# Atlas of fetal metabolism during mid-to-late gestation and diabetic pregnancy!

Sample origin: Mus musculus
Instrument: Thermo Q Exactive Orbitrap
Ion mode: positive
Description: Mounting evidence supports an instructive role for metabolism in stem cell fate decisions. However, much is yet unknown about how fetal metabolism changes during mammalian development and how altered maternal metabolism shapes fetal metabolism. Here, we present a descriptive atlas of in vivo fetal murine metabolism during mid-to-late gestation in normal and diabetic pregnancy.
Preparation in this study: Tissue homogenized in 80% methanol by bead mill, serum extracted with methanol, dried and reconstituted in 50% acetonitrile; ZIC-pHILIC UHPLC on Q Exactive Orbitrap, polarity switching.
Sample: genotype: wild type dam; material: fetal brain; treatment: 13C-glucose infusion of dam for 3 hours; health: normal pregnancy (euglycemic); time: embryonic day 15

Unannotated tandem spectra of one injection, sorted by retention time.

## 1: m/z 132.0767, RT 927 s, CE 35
strong (>30%): 86.0609 86.0970 90.0556 132.0769

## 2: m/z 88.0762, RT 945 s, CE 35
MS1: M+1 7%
strong (>30%): 72.0814
medium (5-30%): 50.2688 51.9646 54.7405 64.5467 65.8919 69.5768

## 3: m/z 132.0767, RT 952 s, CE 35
strong (>30%): 86.0606 86.0974 90.0559 132.0765
medium (5-30%): 56.9373 98.1076

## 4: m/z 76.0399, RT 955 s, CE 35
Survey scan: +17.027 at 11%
strong (>30%): 76.0402

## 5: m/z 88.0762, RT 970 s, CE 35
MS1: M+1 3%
strong (>30%): 72.0816
medium (5-30%): 53.5208 55.5075 71.1941 72.0450 72.7490 74.8371

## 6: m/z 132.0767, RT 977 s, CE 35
strong (>30%): 86.0972 90.0555 132.0770
medium (5-30%): 57.8900

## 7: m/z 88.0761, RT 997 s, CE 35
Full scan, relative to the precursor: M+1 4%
strong (>30%): 72.0815
medium (5-30%): 54.3915 55.7691

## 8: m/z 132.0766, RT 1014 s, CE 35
strong (>30%): 65.9711 86.0973 90.0554 110.9597 132.0764
medium (5-30%): 50.0374

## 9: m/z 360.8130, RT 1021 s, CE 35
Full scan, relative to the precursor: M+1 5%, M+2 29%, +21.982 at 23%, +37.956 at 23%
strong (>30%): 176.8752
medium (5-30%): 160.9013
weak (<5%): 176.8114 176.9331

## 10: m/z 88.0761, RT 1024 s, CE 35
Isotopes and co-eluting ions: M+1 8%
strong (>30%): 72.0815
medium (5-30%): 52.1645 61.5313 62.5720 71.1463

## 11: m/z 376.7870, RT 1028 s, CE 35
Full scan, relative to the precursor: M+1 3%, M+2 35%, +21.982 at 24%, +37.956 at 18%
strong (>30%): 176.8752
weak (<5%): 176.8087 176.8522 176.9364

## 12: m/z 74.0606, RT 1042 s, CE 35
strong (>30%): 59.9090 64.9884 66.9327

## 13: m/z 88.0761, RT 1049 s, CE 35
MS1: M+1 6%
strong (>30%): 72.0814
medium (5-30%): 52.5921 57.8726 77.2708 80.9601 81.7405

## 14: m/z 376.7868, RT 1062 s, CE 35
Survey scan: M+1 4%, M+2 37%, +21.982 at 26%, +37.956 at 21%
strong (>30%): 176.8753
weak (<5%): 176.9362 178.8749 251.6736

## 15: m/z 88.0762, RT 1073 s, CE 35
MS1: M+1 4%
strong (>30%): 72.0814
medium (5-30%): 64.6995 66.4564 73.0848 73.9377 79.3004 85.1830

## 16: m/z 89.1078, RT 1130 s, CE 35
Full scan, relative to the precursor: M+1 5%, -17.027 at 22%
strong (>30%): 72.0814
weak (<5%): 56.9679 61.2639 67.3236 72.0454

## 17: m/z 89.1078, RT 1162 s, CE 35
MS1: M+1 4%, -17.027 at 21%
strong (>30%): 72.0814
weak (<5%): 65.0267 72.0453

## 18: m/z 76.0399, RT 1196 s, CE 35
strong (>30%): 52.6974 54.3349 57.0840 57.9981 60.1021 60.1170 63.4085 76.0401

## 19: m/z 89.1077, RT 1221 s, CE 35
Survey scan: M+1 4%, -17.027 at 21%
strong (>30%): 72.0815

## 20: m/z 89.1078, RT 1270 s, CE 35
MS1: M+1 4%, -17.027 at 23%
strong (>30%): 72.0814
weak (<5%): 58.1030 62.4056 68.6738 72.0452 74.0939

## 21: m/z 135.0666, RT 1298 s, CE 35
strong (>30%): 62.8744 65.6734 73.3111 83.8984 108.2587

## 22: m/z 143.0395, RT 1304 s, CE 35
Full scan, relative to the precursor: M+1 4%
strong (>30%): 120.0238
medium (5-30%): 97.0079
weak (<5%): 102.0229 118.0359

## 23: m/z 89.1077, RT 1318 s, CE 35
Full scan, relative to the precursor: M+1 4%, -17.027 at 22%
strong (>30%): 72.0815
weak (<5%): 50.2637 50.3554 63.4626 67.3092 85.4088

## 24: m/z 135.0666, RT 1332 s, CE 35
strong (>30%): 77.8357 91.2861

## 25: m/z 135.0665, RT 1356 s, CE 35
strong (>30%): 52.4034 52.9024 61.3473 76.6287 86.8100 91.2845 96.0787

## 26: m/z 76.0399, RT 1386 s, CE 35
strong (>30%): 53.5240 56.4186 62.6007 63.3682 65.7433 66.1670 68.4763 70.8303

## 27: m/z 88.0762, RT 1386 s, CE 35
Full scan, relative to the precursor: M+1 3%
strong (>30%): 72.0815
medium (5-30%): 70.2818 73.0850 74.6170 76.7458 77.8797

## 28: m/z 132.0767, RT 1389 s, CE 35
strong (>30%): 86.0608 86.0971 90.0556 112.8792 132.0772
medium (5-30%): 60.0360

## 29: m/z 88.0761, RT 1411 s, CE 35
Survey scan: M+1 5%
strong (>30%): 72.0814
medium (5-30%): 53.7061 57.6561 60.1363 69.5813 70.7827

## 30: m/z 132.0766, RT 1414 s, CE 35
strong (>30%): 86.0608 86.0971 90.0556 107.9515 132.0769

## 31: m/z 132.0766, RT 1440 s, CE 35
strong (>30%): 70.0021 86.0970 90.0557 100.8870 127.1358 132.0769
medium (5-30%): 57.9472

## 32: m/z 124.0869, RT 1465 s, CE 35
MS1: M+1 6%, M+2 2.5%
strong (>30%): 124.0871
weak (<5%): 83.0609

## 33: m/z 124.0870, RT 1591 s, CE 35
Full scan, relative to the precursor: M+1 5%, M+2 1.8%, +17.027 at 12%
strong (>30%): 124.0870
weak (<5%): 83.0607
